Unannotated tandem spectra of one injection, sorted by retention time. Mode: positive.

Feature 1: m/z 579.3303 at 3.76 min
```text
89.0595 | 290
131.0694 | 113
133.0854 | 1000
144.0766 | 204
166.0876 | 107
177.1112 | 897
188.1028 | 185
221.1385 | 260
265.1652 | 93
283.1764 | 107
331.1701 | 97
437.2354 | 105
481.2623 | 102
569.3082 | 137
```

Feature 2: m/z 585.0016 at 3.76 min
```text
89.0580 | 203
133.0855 | 1000
144.0767 | 506
166.0921 | 577
177.1130 | 857
188.1025 | 577
210.1141 | 213
221.1384 | 343
232.1279 | 197
233.0696 | 177
251.0820 | 130
375.2007 | 117
419.2270 | 128
558.0153 | 200
```

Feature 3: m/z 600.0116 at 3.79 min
```text
89.0600 | 229
133.0858 | 631
134.0880 | 164
144.0786 | 324
166.0900 | 440
177.1128 | 1000
188.1047 | 354
210.1145 | 260
218.0984 | 112
221.1364 | 354
232.1302 | 194
331.1724 | 158
375.1979 | 111
551.3007 | 118
```

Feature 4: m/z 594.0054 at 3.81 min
```text
89.0469 | 79
89.0605 | 305
133.0856 | 1000
144.0788 | 132
166.0899 | 97
177.1118 | 904
188.0998 | 124
210.1149 | 108
221.1365 | 342
239.1449 | 71
283.1758 | 109
349.1889 | 97
393.2077 | 76
419.2318 | 70
```

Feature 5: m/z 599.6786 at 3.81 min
```text
89.0574 | 133
102.0692 | 113
133.0851 | 1000
134.0898 | 210
144.0778 | 350
163.0265 | 127
177.1115 | 903
188.1014 | 223
210.1175 | 191
221.1394 | 210
251.0812 | 223
283.1707 | 152
319.1951 | 122
337.2076 | 181
```

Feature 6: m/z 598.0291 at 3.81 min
```text
89.0616 | 338
133.0858 | 1000
135.1030 | 139
177.1118 | 597
188.1067 | 130
210.1158 | 127
221.1404 | 384
243.1217 | 151
251.0778 | 146
277.0924 | 197
283.1711 | 160
471.2693 | 151
595.3340 | 136
596.3404 | 149
```

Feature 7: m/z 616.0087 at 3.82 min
```text
133.0855 | 396
144.0764 | 309
166.0904 | 280
177.1124 | 559
188.1065 | 229
199.0941 | 115
210.1163 | 96
221.1392 | 164
232.1290 | 91
283.1739 | 131
393.2047 | 131
614.0028 | 188
614.3339 | 268
616.0100 | 1000
```

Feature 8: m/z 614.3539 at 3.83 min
```text
89.0574 | 377
133.0851 | 1000
134.0891 | 165
144.0756 | 548
166.0916 | 430
177.1119 | 627
188.1034 | 300
196.0844 | 150
210.1147 | 209
221.1375 | 513
232.1279 | 167
283.1723 | 199
375.1990 | 157
507.2702 | 148
```

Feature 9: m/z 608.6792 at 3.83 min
```text
89.0595 | 235
131.0686 | 144
133.0858 | 1000
144.0774 | 325
177.1099 | 702
180.0986 | 172
188.1047 | 208
221.1362 | 395
283.1773 | 213
287.1455 | 145
330.0963 | 146
358.1865 | 258
393.2150 | 144
525.2954 | 140
```

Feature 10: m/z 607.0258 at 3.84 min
```text
89.0622 | 179
124.0799 | 147
133.0849 | 1000
177.1129 | 955
221.1362 | 334
277.1009 | 110
283.1742 | 117
330.0992 | 109
331.1754 | 119
357.1853 | 180
358.1911 | 158
391.1964 | 164
410.2104 | 123
569.3113 | 178
```

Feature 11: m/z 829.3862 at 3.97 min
```text
137.0751 | 92
178.9927 | 46
194.1401 | 50
250.1549 | 1000
251.1582 | 200
293.1239 | 104
310.1917 | 185
332.1561 | 47
338.1875 | 101
356.1983 | 121
474.1977 | 57
723.3477 | 85
811.4175 | 63
829.3878 | 167
```

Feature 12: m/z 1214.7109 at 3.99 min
```text
126.0575 | 79
127.0407 | 83
167.0333 | 83
186.0754 | 184
189.0818 | 113
196.0590 | 80
197.0457 | 162
204.0851 | 372
217.0800 | 100
256.0825 | 84
274.0946 | 1000
275.0965 | 141
292.1060 | 122
585.2140 | 80
```

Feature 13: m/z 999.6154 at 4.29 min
```text
187.1486 | 336
191.1430 | 271
191.1801 | 307
201.1643 | 460
235.1325 | 669
391.3005 | 545
409.3122 | 261
419.2929 | 233
435.2887 | 336
437.3029 | 1000
438.3072 | 369
453.3021 | 297
455.3147 | 423
481.2911 | 316
```

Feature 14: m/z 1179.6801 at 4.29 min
```text
175.1445 | 246
187.1486 | 350
201.1633 | 241
247.1705 | 210
391.2970 | 575
409.3023 | 212
419.2987 | 281
435.2901 | 334
437.3056 | 1000
438.3087 | 358
453.3006 | 597
455.3189 | 986
471.3135 | 303
481.2966 | 462
```

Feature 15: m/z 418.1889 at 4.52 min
```text
119.0471 | 114
130.0661 | 314
131.0519 | 46
230.1176 | 50
243.0762 | 53
244.0960 | 1000
245.0994 | 142
289.1279 | 505
290.1253 | 46
```

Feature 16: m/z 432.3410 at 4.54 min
```text
140.1032 | 58
147.0392 | 41
147.1170 | 54
161.1306 | 129
202.1049 | 47
251.1774 | 54
255.2077 | 98
256.2079 | 47
273.2234 | 125
412.3147 | 91
414.3369 | 1000
415.3397 | 293
416.3344 | 45
```

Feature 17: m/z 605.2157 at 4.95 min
```text
315.0496 | 177
316.0536 | 40
406.0872 | 59
479.1212 | 116
480.1288 | 1000
481.1311 | 234
482.1393 | 42
605.2112 | 81
```

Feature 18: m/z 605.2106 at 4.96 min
```text
315.0502 | 180
316.0545 | 48
480.1286 | 1000
481.1324 | 294
482.1367 | 63
```

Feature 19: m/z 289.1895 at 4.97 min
```text
122.0977 | 105
199.0871 | 364
213.1011 | 508
214.1108 | 249
227.1145 | 104
228.1249 | 548
229.1299 | 156
243.1471 | 1000
244.1532 | 139
257.1652 | 411
258.1732 | 671
259.1483 | 343
260.1490 | 176
289.1898 | 130
```

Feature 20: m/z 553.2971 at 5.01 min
```text
133.1044 | 57
143.0881 | 52
160.9857 | 54
166.0548 | 57
201.0390 | 58
203.0554 | 90
223.0560 | 61
253.0885 | 55
259.0878 | 58
296.0984 | 54
299.1236 | 64
424.2595 | 56
551.2818 | 56
553.3011 | 1000
```

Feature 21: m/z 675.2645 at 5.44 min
```text
497.1918 | 19
555.1770 | 26
573.1979 | 30
586.2402 | 21
633.2666 | 24
643.2350 | 33
644.2521 | 29
646.2512 | 41
657.2514 | 20
660.2404 | 144
661.2459 | 79
662.2509 | 37
673.3492 | 42
675.2658 | 1000
```

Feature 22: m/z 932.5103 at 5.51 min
```text
129.1030 | 107
187.1076 | 1000
188.1116 | 110
209.0922 | 108
242.1862 | 53
298.1376 | 71
316.1492 | 41
499.2881 | 59
720.3600 | 42
```

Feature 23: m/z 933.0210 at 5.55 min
```text
129.1031 | 171
181.0966 | 69
187.1077 | 1000
188.1133 | 74
209.0920 | 159
316.1489 | 94
463.2159 | 55
472.2020 | 41
499.2853 | 98
```

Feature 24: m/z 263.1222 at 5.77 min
```text
91.0544 | 91
93.0722 | 68
98.9740 | 172
112.9900 | 162
124.9921 | 53
131.0016 | 1000
133.0050 | 72
143.0010 | 84
147.0255 | 55
149.0116 | 617
152.9829 | 53
161.0070 | 63
167.0221 | 120
179.0209 | 56
```

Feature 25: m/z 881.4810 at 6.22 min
```text
437.1934 | 1000
438.1937 | 213
439.2015 | 49
445.3006 | 132
446.2976 | 52
```

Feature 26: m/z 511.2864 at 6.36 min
```text
107.0829 | 85
133.1003 | 118
136.0388 | 69
154.0472 | 77
159.1179 | 102
165.0888 | 67
176.1573 | 90
184.0718 | 94
185.0475 | 78
231.1724 | 90
236.0854 | 101
492.3084 | 83
493.3212 | 71
511.2876 | 1000
```

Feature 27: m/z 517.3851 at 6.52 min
```text
104.1032 | 83
124.9986 | 71
146.9746 | 39
184.0735 | 265
242.1278 | 39
283.1653 | 39
447.2428 | 60
457.2333 | 79
487.3711 | 285
488.3811 | 90
493.2385 | 39
515.2735 | 39
515.3610 | 133
517.3867 | 1000
```

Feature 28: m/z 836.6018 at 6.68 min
```text
114.0914 | 74
121.1015 | 69
126.1304 | 65
155.0687 | 83
171.1146 | 68
180.1027 | 83
253.1957 | 165
266.2857 | 71
495.2331 | 67
622.0244 | 96
818.5976 | 77
833.4601 | 74
834.4750 | 103
836.6064 | 1000
```

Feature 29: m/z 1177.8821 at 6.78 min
```text
339.2679 | 61
357.2784 | 1000
358.2817 | 256
375.2895 | 163
785.5916 | 85
```

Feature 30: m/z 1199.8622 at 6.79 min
```text
415.2819 | 1000
416.2850 | 247
433.2906 | 43
807.5748 | 102
808.5765 | 48
```

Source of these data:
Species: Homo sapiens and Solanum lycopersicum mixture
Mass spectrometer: maXis
Preparation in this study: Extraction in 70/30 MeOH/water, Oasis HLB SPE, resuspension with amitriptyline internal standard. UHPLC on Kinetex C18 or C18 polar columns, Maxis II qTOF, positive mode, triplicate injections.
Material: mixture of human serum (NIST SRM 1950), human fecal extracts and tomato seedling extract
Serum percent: 20
Extract: 70/30 methanol/water, SPE Oasis HLB
Data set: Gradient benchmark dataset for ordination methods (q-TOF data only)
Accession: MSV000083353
